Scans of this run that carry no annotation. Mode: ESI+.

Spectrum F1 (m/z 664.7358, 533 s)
338.368 2
352.383 33
353.387 4
356.381 4
495.261 3
551.326 3
608.391 2
644.564 2
646.721 8
661.529 3
662.542 4
662.594 4
664.734 100

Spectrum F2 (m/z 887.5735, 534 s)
473.225 1
515.242 1
519.234 1
531.235 1
547.277 1
575.264 2
576.271 2
591.256 2
592.263 2
593.273 3
594.275 1
609.274 1
827.555 4
828.557 1
829.560 1
855.546 1
869.572 1
885.550 2
887.573 100

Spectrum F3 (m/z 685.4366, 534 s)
264.254 6
265.236 5
282.265 13
300.280 5
359.021 4
666.641 8
683.556 4
683.595 4
683.635 4
685.435 100

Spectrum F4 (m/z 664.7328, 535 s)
352.382 32
353.391 8
495.258 4
551.324 3
646.715 2
647.728 4
661.541 3
662.570 3
662.654 2
664.733 100

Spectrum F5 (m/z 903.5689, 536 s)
460.221 9
492.249 10
515.242 18
516.243 7
519.236 14
520.244 41
521.247 15
548.277 9
575.264 50
576.268 24
593.275 10
606.285 34
607.287 16
635.288 7
660.295 6
661.305 67
662.307 32
663.308 7
885.561 12
886.564 18
887.569 8
903.567 100

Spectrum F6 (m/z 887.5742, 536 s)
487.255 1
515.242 2
516.246 1
533.251 1
534.254 1
547.268 1
575.265 4
576.270 1
591.261 1
593.278 1
594.281 1
609.270 1
827.552 3
828.551 2
855.550 1
869.575 1
885.561 2
887.574 100

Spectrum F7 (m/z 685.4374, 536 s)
264.255 3
282.263 10
300.274 3
438.192 3
648.635 4
666.643 4
667.649 3
683.306 3
683.414 3
683.565 5
683.625 3
685.437 100

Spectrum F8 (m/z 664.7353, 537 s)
123.012 2
179.049 2
352.383 25
353.391 5
356.383 6
495.260 3
551.327 3
646.716 4
647.734 4
661.459 3
661.523 2
661.567 3
662.585 3
662.717 2
664.735 100

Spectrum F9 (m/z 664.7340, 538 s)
207.075 2
311.285 2
338.376 2
352.383 25
353.389 5
437.206 2
495.254 3
551.331 3
552.327 2
646.729 6
647.728 4
661.388 2
661.494 2
662.346 2
662.550 3
662.617 2
664.735 100

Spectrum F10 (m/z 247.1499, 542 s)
107.027 5
124.057 100
125.059 6
148.060 23
165.088 11

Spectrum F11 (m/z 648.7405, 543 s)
90.941 3
124.058 3
645.453 3
645.515 4
645.557 3
648.739 100

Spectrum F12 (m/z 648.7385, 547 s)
632.596 4
645.463 3
646.484 5
646.580 5
648.739 100

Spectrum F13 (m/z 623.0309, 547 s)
269.922 5
289.929 7
331.943 9
351.952 6
353.946 4
373.954 4
393.962 19
413.970 12
415.966 11
455.982 20
457.977 8
475.989 19
477.986 35
478.991 4
540.004 100
541.007 7
558.014 29
620.704 12
623.032 100

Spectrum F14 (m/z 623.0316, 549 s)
125.963 4
269.921 4
289.930 5
329.944 4
331.941 10
351.948 6
393.963 18
413.970 11
415.965 16
455.985 11
457.979 6
475.989 16
477.986 28
540.003 80
541.006 9
558.014 26
620.704 7
623.032 100

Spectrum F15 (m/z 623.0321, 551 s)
289.930 5
329.946 4
331.942 10
351.950 6
393.963 19
395.961 4
413.970 13
415.965 11
455.984 15
457.978 7
475.988 14
477.985 36
540.004 93
541.008 9
558.015 30
559.016 4
620.707 6
623.032 100

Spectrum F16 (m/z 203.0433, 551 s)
159.068 8
160.067 5
163.007 14
164.016 8
169.055 10
170.059 8
188.017 21
203.044 100

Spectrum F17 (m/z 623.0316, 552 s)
125.962 4
269.919 5
287.931 5
289.929 6
311.933 5
329.945 5
331.943 12
351.951 9
353.946 5
373.958 5
393.962 21
395.960 4
413.968 12
415.966 11
455.982 17
457.979 6
475.988 22
477.985 35
540.004 85
541.005 11
558.014 30
623.032 100

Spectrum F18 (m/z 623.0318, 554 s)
125.961 4
287.935 5
289.930 7
290.916 4
291.923 4
331.943 11
351.949 8
353.945 5
373.957 4
393.964 19
395.960 5
413.968 13
415.965 13
455.983 17
457.978 6
475.989 21
477.985 36
478.982 4
540.004 85
541.006 11
558.016 28
623.031 100

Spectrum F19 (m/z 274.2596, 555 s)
88.041 8
100.043 6
106.055 6
212.217 8
230.122 12
254.231 18
256.248 27
272.243 9
274.259 100

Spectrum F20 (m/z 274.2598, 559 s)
88.040 11
106.055 13
107.054 4
124.056 6
148.063 5
149.066 4
173.068 5
189.088 4
212.215 5
230.120 5
230.232 4
256.247 14
274.259 100

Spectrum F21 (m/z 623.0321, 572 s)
269.921 4
289.929 5
331.943 10
351.950 7
353.946 4
393.962 19
395.958 4
413.970 13
415.965 10
455.982 16
457.979 5
475.990 16
477.985 33
478.982 4
540.003 85
541.007 9
558.015 26
623.032 100

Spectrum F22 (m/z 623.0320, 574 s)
287.933 4
289.929 5
331.943 9
351.951 6
353.945 4
373.953 4
393.963 17
413.970 11
415.965 10
455.982 14
457.977 5
475.989 16
477.985 30
540.004 80
541.007 9
558.015 25
623.032 100

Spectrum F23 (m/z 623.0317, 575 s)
289.929 6
331.943 9
351.949 6
393.963 16
395.958 4
413.970 10
415.965 11
455.981 16
457.978 6
475.988 18
477.984 28
478.982 4
540.003 80
541.006 11
558.015 27
623.032 100

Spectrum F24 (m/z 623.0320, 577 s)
125.962 4
269.921 4
287.934 4
289.930 7
290.913 4
331.943 10
333.939 4
351.950 9
353.945 4
373.956 4
393.963 17
413.970 12
415.965 11
455.983 17
457.979 6
475.989 20
477.986 33
540.004 87
541.008 9
558.015 27
623.032 100

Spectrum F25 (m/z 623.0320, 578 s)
125.962 4
269.922 5
289.929 7
290.914 4
291.925 4
329.947 4
331.943 13
351.951 9
353.946 5
393.963 22
413.971 15
415.967 14
455.982 19
457.976 5
475.989 23
477.985 40
478.983 5
540.004 95
541.005 11
558.015 32
623.031 100

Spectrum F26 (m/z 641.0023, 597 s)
602.016 100
622.041 25

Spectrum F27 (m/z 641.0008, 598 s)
602.017 100
622.036 24
641.001 27

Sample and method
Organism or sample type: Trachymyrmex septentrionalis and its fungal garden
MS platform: impact HD
Extract: dichloromethane:methanol 2:1
Material: fungus garden
Latitude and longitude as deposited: 35.86 N, 78.76 W
Dataset: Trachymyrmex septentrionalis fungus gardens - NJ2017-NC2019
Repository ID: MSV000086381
